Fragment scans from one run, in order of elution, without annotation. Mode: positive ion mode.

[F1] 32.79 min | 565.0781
104.107,23
110.007,3
116.967,8
124.092,3
131.119,3
139.997,3
149.043,10
163.182,3
167.054,5
184.072,11
195.035,100
268.947,7
310.993,8
329.005,17
330.151,3
352.739,3
353.041,8
365.375,3
371.051,22
467.114,3
477.000,8
509.133,4

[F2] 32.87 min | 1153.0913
479.574,47
525.453,54
687.014,60
735.565,72
750.228,57
755.673,57
896.986,60
911.387,55
920.498,56
951.608,67
952.814,76
1026.240,49
1032.169,88
1044.994,67
1060.999,59
1068.498,66
1079.342,100
1116.957,95
1123.168,76
1130.827,68
1134.839,79
1135.957,77

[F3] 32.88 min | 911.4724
124.937,24
142.947,9
176.991,10
184.072,1
198.973,12
373.209,10
385.271,1
407.252,1
425.264,2
509.200,100
527.211,65
561.255,1
583.237,9
837.427,5
911.476,60

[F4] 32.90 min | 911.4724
509.179,93
510.188,23
527.190,6
561.343,1
837.437,13
855.518,1
893.545,3
911.484,100

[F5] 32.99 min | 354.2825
103.070,100
163.107,1
173.987,1
175.040,64
255.083,2
267.001,8
295.126,2
309.250,1
336.238,7
337.207,37
339.049,1

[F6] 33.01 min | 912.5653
385.250,100
386.252,96
509.277,16
510.194,28
511.185,29
512.223,3
528.244,3
529.260,7
585.267,2
696.590,4
728.463,3
744.469,2
832.612,2
839.453,17
850.586,5
853.427,4
855.622,2
867.790,3
868.633,15
894.891,2
895.646,6
912.563,4

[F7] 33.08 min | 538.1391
184.161,3
281.022,7
282.021,1
282.930,15
297.089,3
298.201,4
298.929,2
381.187,2
425.197,1
431.131,1
449.681,1
461.394,2
475.212,2
476.264,1
477.282,1
478.262,2
493.462,4
502.414,2
505.008,34
505.958,2
520.188,26
521.074,100

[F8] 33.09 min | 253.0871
98.073,2
131.108,2
138.122,34
154.050,2
156.093,4
169.139,3
178.184,29
179.197,4
181.206,2
182.123,3
193.060,5
194.224,8
195.044,18
196.149,81
197.183,5
207.045,4
210.166,4
210.942,24
221.141,4
225.209,2
235.167,100
236.196,53

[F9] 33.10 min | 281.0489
81.052,5
141.134,9
153.176,5
165.107,4
169.061,4
185.196,3
193.070,5
199.065,4
207.240,7
209.121,11
212.069,5
221.106,34
223.216,12
225.141,6
235.241,10
237.187,8
239.210,5
245.200,30
246.220,6
253.292,9
263.170,100
264.201,11

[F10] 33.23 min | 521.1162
169.061,5
183.193,10
184.194,8
222.946,38
265.299,14
280.969,75
283.079,7
297.126,18
299.003,34
366.425,15
367.402,10
427.397,6
438.935,5
447.423,9
461.001,20
463.392,11
476.462,12
491.436,11
503.290,100
503.931,9
505.000,20
512.886,5

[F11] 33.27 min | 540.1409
250.266,5
262.174,4
282.076,5
283.132,6
284.094,6
399.442,5
439.251,6
458.430,8
477.443,13
479.344,24
480.275,13
481.432,4
482.217,8
483.414,7
495.418,23
504.489,6
507.025,31
510.283,7
511.287,6
521.278,6
522.354,36
523.172,100

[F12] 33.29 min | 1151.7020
592.671,29
631.434,40
681.435,38
706.334,55
749.395,80
768.304,35
859.636,30
860.604,100
864.698,32
957.560,36
975.113,54
1040.446,32
1066.828,49
1067.566,31
1077.583,59
1091.615,57
1092.564,30
1121.627,37
1123.384,42
1131.737,41
1133.626,80
1134.555,64

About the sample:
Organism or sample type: Mus musculus
Study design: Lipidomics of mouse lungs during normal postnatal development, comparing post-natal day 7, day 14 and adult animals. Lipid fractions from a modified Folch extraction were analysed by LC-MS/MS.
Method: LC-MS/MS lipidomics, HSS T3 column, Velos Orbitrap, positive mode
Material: lung
Strain: C57BL/6J
Study: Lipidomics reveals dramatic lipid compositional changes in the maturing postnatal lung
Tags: lipidomics, metabolomics, lung, development, proteomics
